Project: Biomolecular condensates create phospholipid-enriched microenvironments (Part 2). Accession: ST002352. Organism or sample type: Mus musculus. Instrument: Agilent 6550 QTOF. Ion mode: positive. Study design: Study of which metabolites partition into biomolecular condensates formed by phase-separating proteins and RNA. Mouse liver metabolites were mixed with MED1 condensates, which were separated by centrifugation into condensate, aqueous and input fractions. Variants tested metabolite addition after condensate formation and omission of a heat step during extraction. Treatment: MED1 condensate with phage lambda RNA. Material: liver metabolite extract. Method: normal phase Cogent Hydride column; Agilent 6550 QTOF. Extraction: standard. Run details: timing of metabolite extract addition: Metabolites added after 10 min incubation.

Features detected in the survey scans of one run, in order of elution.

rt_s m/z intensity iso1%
1596 303.1 2.3e4 -
1596 130.1 1.8e4 -
1596 129.1 1.7e4 -
1596 206.1 1.3e4 -
1596 266.1 1.2e4 -
1596 120.9 1.1e4 -
1596 262.1 1.0e4 -
1596 207.1 5.7e3 -
1596 144.1 5.4e3 -
1596 141.0 4.9e3 -
1596 357.2 3.5e3 -
1596 119.9 2.7e3 -
1597 678.8 3.6e4 -
1597 580.9 3.6e4 -
1597 155.1 3.6e4 17
1597 223.0 3.6e4 16
1597 724.8 3.5e4 -
1597 316.9 3.3e4 -
1597 236.0 2.9e4 -
1597 41.0 2.5e4 -
1597 193.1 2.3e4 15
1597 242.3 2.3e4 -
1597 776.8 2.0e4 26
1597 336.9 1.9e4 -
1597 137.9 1.9e4 -
1597 124.1 1.9e4 -
1597 125.1 1.9e4 -
1597 680.8 1.8e4 -
1597 192.1 1.8e4 -
1597 582.9 1.8e4 -
1597 446.9 1.7e4 -
1597 414.9 1.6e4 -
1597 278.2 1.6e4 -
1597 484.9 1.5e4 -
1597 512.9 1.5e4 -
1597 383.0 1.5e4 -
1597 421.0 1.3e4 45
1597 610.9 1.3e4 -
1597 778.8 1.3e4 -
1597 116.1 1.3e4 -
1597 194.1 1.2e4 -
1597 222.1 1.2e4 -
1597 122.1 1.1e4 -
1597 238.9 1.1e4 -
1597 185.1 1.1e4 -
1597 227.1 1.1e4 -
1597 199.2 1.1e4 -
1597 162.1 1.0e4 -
1597 161.1 1.0e4 -
1597 130.2 9.4e3 -
1597 132.1 9.4e3 -
1597 99.1 9.4e3 -
1597 221.2 9.4e3 -
1597 119.1 9.2e3 -
1597 150.1 8.5e3 -
1597 234.2 8.5e3 -
1597 136.1 8.1e3 -
1597 102.1 7.9e3 -
1597 164.1 7.6e3 -
1597 108.1 7.5e3 -
1597 94.1 7.2e3 -
1597 238.0 7.2e3 -
1597 922.9 7.0e3 -
1597 195.2 6.9e3 -
1597 252.2 6.9e3 -
1597 214.2 6.4e3 -
1597 174.1 6.3e3 -
1597 169.1 6.1e3 -
1597 189.2 5.4e3 -
1597 205.1 5.2e3 -
1597 196.1 5.2e3 -
1597 218.1 4.9e3 -
1597 133.1 4.2e3 -
1597 250.1 4.2e3 -
1597 194.1 4.1e3 -
1597 207.1 3.8e3 -
1597 203.1 3.6e3 -
1597 182.1 3.6e3 -
1597 138.1 3.3e3 -
1597 142.1 3.2e3 -
1598 115.1 2.6e4 -
1598 88.1 2.5e4 -
1598 128.1 1.9e4 -
1598 116.1 1.8e4 -
1598 86.1 1.7e4 -
1598 85.1 1.7e4 -
1598 110.1 1.7e4 -
1598 233.1 1.6e4 -
1598 116.1 1.5e4 -
1598 142.1 1.4e4 -
1598 100.1 1.4e4 -
1598 109.1 1.3e4 -
1598 123.1 1.2e4 -
1598 154.1 1.2e4 -
1598 128.1 1.1e4 -
1598 97.1 1.1e4 -
1598 167.1 1.0e4 -
1598 122.1 9.3e3 -
1598 121.0 6.9e3 -
1598 188.2 6.8e3 -
1598 95.1 6.1e3 -
1598 166.1 5.4e3 -
1598 208.9 5.2e3 -
1598 182.2 5.2e3 -
1598 84.9 4.7e3 -
1598 151.1 4.4e3 -
1598 84.1 4.2e3 -
1598 101.1 3.8e3 -
1598 441.3 3.5e3 -
1598 200.1 3.4e3 -
1598 141.1 3.1e3 -
1598 219.2 2.4e3 -
1599 246.2 1.9e4 19
1599 155.1 1.4e4 -
1599 126.1 1.3e4 -
1599 850.9 1.2e4 -
1599 852.9 7.2e3 31
1599 168.1 6.4e3 -
1599 181.1 5.9e3 -
1599 292.2 4.5e3 -
1599 196.2 3.9e3 -
1599 260.2 2.4e3 -
1600 164.1 7.8e3 -
1600 298.2 7.2e3 -
1600 227.2 5.2e3 -
1600 320.2 3.8e3 -
1600 270.2 2.7e3 -
1600 205.2 2.7e3 -
1601 737.0 1.8e4 -
1601 461.4 1.1e4 -
1601 812.9 8.5e3 32
1601 241.2 5.7e3 -
1601 343.2 3.7e3 -
1601 357.3 3.5e3 -
1601 401.2 3.2e3 -
1601 383.3 3.2e3 -
1601 341.3 3.0e3 -
1601 836.9 2.7e3 -
1601 311.3 2.6e3 -
1602 775.0 1.6e4 28
1602 384.0 1.1e4 -
1602 173.1 1.0e4 -
1602 777.0 6.9e3 -
1602 103.1 6.1e3 -
1602 133.1 4.9e3 -
1602 834.9 4.2e3 -
1602 814.9 3.8e3 -
1602 313.3 3.4e3 -
1602 99.1 3.3e3 -
1602 287.2 3.2e3 -
1602 313.2 3.1e3 -
1602 851.9 3.0e3 -
1602 299.2 2.8e3 -
1603 383.3 1.6e4 32
1603 124.1 1.2e4 -
1603 88.1 1.1e4 -
1603 85.1 8.3e3 -
1603 739.0 6.4e3 -
1603 146.2 4.5e3 -
1603 301.2 4.1e3 -
1603 329.2 3.6e3 -
1603 796.9 3.2e3 -
1603 42.0 2.9e3 -
1604 192.1 1.2e4 -
1604 153.1 1.0e4 -
1604 759.0 6.9e3 -
1604 1067.1 5.6e3 45
1604 738.0 5.1e3 -
1604 355.3 2.7e3 -
1604 230.1 2.7e3 -
1604 297.2 2.4e3 -
1604 186.1 2.3e3 -
1604 191.2 2.3e3 -
1604 370.3 1.9e3 -
1605 721.0 7.8e3 -
1605 180.1 5.9e3 -
1605 231.1 3.1e3 -
1605 113.1 3.1e3 -
1605 245.1 3.0e3 -
1605 273.2 2.9e3 -
1606 699.1 2.8e4 24
1606 449.3 1.4e4 31
1606 247.1 1.3e4 -
1606 129.1 1.1e4 -
1606 462.1 1.1e4 -
1606 1029.1 8.3e3 53
1606 103.1 5.9e3 -
1606 191.1 5.8e3 -
1606 259.1 5.6e3 -
1606 433.2 5.3e3 -
1606 187.1 4.0e3 -
1606 235.1 3.7e3 -
1606 343.3 3.4e3 -
1607 119.1 1.7e4 -
1607 199.2 7.4e3 -
1607 201.1 4.4e3 -
1607 385.3 3.1e3 -
1608 350.2 1.9e4 -
1608 991.1 1.5e4 39
1608 229.2 5.7e3 -
